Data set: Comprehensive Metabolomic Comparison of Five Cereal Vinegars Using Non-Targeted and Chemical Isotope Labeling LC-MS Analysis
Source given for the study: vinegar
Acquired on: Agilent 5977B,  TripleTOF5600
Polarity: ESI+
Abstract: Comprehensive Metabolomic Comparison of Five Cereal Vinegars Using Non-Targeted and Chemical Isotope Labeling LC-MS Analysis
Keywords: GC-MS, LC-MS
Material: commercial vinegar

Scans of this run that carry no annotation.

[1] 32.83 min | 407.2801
407.279 999
149.025 748
149.016 173
361.339 90
69.070 39

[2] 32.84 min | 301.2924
301.290 999
240.227 892
255.154 591
269.014 539
284.257 416
57.073 396
245.074 386
72.083 279
127.007 278
62.059 130
143.080 98
71.092 69
62.066 65

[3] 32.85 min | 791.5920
791.590 999
591.356 175
592.368 166
774.555 86
592.345 52
591.385 37
221.137 34
134.086 30
133.089 30
178.109 29
89.062 24
131.071 24
177.116 21
309.195 18
133.079 18

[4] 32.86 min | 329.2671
98.986 999
80.978 233
219.196 171

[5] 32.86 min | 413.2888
101.056 999

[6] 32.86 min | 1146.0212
1146.012 999
241.107 615
277.128 267
517.233 235
155.068 235
1137.467 175
345.165 96
69.038 67
156.075 65

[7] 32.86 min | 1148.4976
1148.505 999
281.111 70
241.117 65
155.076 35
345.170 26

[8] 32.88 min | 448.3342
413.289 999
157.012 376
185.081 340
149.023 330
285.239 281
129.020 151
273.101 138
81.076 120
83.050 91
259.150 54
111.007 53
213.090 49

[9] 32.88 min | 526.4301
509.400 999
526.428 561
89.061 253
177.108 140
133.081 121
327.194 84
57.073 70
133.093 54
107.085 48
421.339 48
85.104 43

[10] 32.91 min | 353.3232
336.304 999
81.072 368
161.119 346

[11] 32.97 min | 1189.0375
155.071 999
345.154 986
327.149 807
1180.501 748
689.320 571
585.232 526
259.115 495
499.232 486
156.073 272
241.104 253
241.115 253
413.173 221
603.267 134
517.212 124
431.178 113
69.037 70

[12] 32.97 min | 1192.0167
1192.006 999
1188.107 176
155.066 173
729.314 103
517.206 29

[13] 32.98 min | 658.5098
658.518 999
459.287 573
459.266 456
177.110 270
133.085 200
89.059 196
265.157 48
371.237 38

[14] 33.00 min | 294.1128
149.018 999
91.054 901
150.019 462
79.057 448
57.942 192
202.047 179

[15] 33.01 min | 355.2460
355.246 999
250.976 306
272.888 306
165.067 298
229.032 168
178.964 160
73.047 157
152.063 150
227.031 144
192.977 133
267.010 117
266.993 117
230.872 112
200.862 102
168.870 93
243.053 74
91.054 71
178.079 64

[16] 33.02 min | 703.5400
503.305 999
504.317 642
504.293 591
89.063 430
177.111 404
503.322 403
134.088 364
222.152 302
265.173 165
686.513 133

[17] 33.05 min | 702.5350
702.544 999
503.307 608
133.087 123
685.513 122
177.111 104
89.058 65
221.138 39
265.155 27
459.272 27
441.268 27

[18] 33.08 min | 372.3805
267.995 999
250.971 501
356.073 490
251.968 323
269.980 279
267.000 222
73.048 202
223.930 186
179.999 121
178.960 121
266.988 111
249.983 107
179.962 91
268.018 74
251.944 72
282.047 57

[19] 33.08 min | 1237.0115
1236.994 999
625.249 60
454.190 34

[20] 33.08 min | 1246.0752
155.072 999
173.087 341

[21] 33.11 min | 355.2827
355.283 999
266.999 669
152.062 236
165.071 140
91.056 78
250.977 43

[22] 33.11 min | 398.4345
398.431 999
149.023 432
240.094 260
230.251 113
202.081 106
296.132 32

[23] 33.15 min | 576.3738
413.288 999
576.372 370
285.252 134
413.314 63

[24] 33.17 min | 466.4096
239.154 999
448.463 729
133.091 99
89.058 81

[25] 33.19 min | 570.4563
371.228 999
570.452 738
89.061 219
133.088 183
177.111 160
553.421 124
221.134 94

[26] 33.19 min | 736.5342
736.542 999
718.534 210
222.095 104
718.493 70
700.497 46
252.114 41
80.048 16

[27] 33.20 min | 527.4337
328.205 999
327.198 968
89.060 470
133.085 448
134.092 345
177.115 303
510.421 296
327.217 207
510.393 197
240.144 116
328.167 102
222.143 84
221.136 84
177.103 50

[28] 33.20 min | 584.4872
311.298 999
199.132 251
399.205 63

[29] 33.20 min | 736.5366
736.547 999
718.529 120
718.495 43
97.101 8
80.950 7

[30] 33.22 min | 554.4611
89.062 999

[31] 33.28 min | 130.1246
84.044 999
77.040 893
103.053 458
51.028 348
56.052 348
128.050 258
50.020 206
84.079 190
70.067 101
57.063 67
102.042 45
75.028 45

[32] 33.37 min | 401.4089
310.306 999
338.335 851
310.320 292
321.310 289
356.104 259
275.264 238
293.289 164
100.073 96
303.300 83
254.246 76
107.089 74
321.328 64
275.282 59
95.088 58
133.104 55
81.070 54
213.163 52
167.151 46

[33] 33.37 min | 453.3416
341.101 999
281.123 907
223.089 808
95.088 264
105.070 139

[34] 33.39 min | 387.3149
327.069 999
266.998 902
168.061 716
81.070 166

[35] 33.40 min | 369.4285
369.429 999
324.323 260
147.116 78
243.059 38
57.073 35
301.139 32
238.920 29
133.105 28
105.071 25
100.967 25
161.130 23
81.072 17
166.077 16
60.085 14
131.083 14

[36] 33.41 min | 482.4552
283.174 999
482.457 899
133.088 247
89.059 148
480.936 114
228.232 111
256.263 111
195.130 84
177.105 63
465.385 58
281.251 58
239.141 53
385.307 51
89.065 46

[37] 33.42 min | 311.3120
207.033 999
221.087 899
311.316 703
237.123 475
191.000 338
135.114 314
69.073 267
73.048 264
55.058 239
119.077 225
165.073 198
135.046 179
293.229 176
251.092 163
152.105 159
221.073 153
95.084 150
56.062 144

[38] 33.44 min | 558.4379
558.441 999
256.264 311
212.228 19

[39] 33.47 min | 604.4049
441.317 999
213.112 837
569.388 545
341.148 361
413.282 331
285.245 294
604.413 267
157.087 232
359.180 206
441.344 183
256.813 174
185.080 148
425.320 90
74.099 75
259.145 70
586.432 53

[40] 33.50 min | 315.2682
282.051 999
86.099 475
249.984 381
143.963 361
297.085 312
297.270 312
80.950 298
190.126 249
282.059 202
159.120 152
131.087 138
98.958 120
91.053 115
173.137 79
81.075 54

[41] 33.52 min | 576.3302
119.085 999
531.263 839
263.131 365
531.291 339
397.185 323
411.162 170
397.279 134
133.068 97
91.053 74
111.042 71
576.337 40

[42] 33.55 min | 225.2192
209.028 999
193.002 531
125.072 213
164.967 175
105.034 120
120.992 86
135.006 68
57.069 59
191.024 54

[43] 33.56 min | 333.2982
161.130 999
201.040 340
92.059 230
69.073 133

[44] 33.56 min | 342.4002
229.098 999
153.068 995
130.069 583
152.058 407
228.095 374
201.042 117
127.008 93

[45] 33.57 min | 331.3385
98.984 999
331.335 725
80.975 212
139.052 209
313.032 157
67.058 73

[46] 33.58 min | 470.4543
470.461 999
269.241 614
312.320 364
256.254 360
185.150 357
228.234 255
167.084 194
241.215 174
133.087 43

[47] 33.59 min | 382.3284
109.099 999
382.326 623
111.118 504
80.948 430
57.076 361
55.059 355
95.084 311
242.034 248

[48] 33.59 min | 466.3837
385.300 999
325.282 668
403.309 279
421.314 190
303.283 161
133.100 107
80.949 83
119.083 50

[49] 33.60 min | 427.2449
301.138 999
380.373 200
336.320 125
85.102 95
189.024 73

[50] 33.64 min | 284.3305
284.333 999
149.058 988
202.858 633
105.032 481
60.086 306
174.861 261
74.940 257
166.062 255
99.046 246
215.881 218
215.899 145
93.071 143
154.089 123
55.059 73
89.063 70
160.988 63
152.832 61
127.115 56

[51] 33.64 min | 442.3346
382.239 999
385.093 401
256.261 262
413.102 166
397.279 163
358.107 155
70.068 137
111.046 129
59.053 126
213.241 119
203.133 117
397.134 81
135.123 48

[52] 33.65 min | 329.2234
98.985 999
175.000 110
80.974 94
329.220 92
139.001 45
123.120 42

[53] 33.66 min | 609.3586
609.360 999
355.078 127
151.042 55
177.110 30
89.059 11

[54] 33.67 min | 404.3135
404.315 999
358.292 486
386.086 368
186.091 316
129.013 301
358.320 188
217.043 98
140.012 78
140.003 39

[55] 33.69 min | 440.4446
422.432 999
184.211 879
283.255 545
255.231 388
230.238 123

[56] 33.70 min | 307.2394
82.989 999
57.073 246
71.090 169
64.981 162
80.945 45

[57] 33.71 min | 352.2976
82.991 999
71.084 209
112.986 175
87.045 154
124.993 61

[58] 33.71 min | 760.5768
760.570 999
547.342 249
547.316 111
281.054 95
133.088 80
177.108 73
341.023 32
89.060 16
87.045 12

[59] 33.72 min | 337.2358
109.103 999

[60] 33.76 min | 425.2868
425.291 999
365.197 175
281.135 28
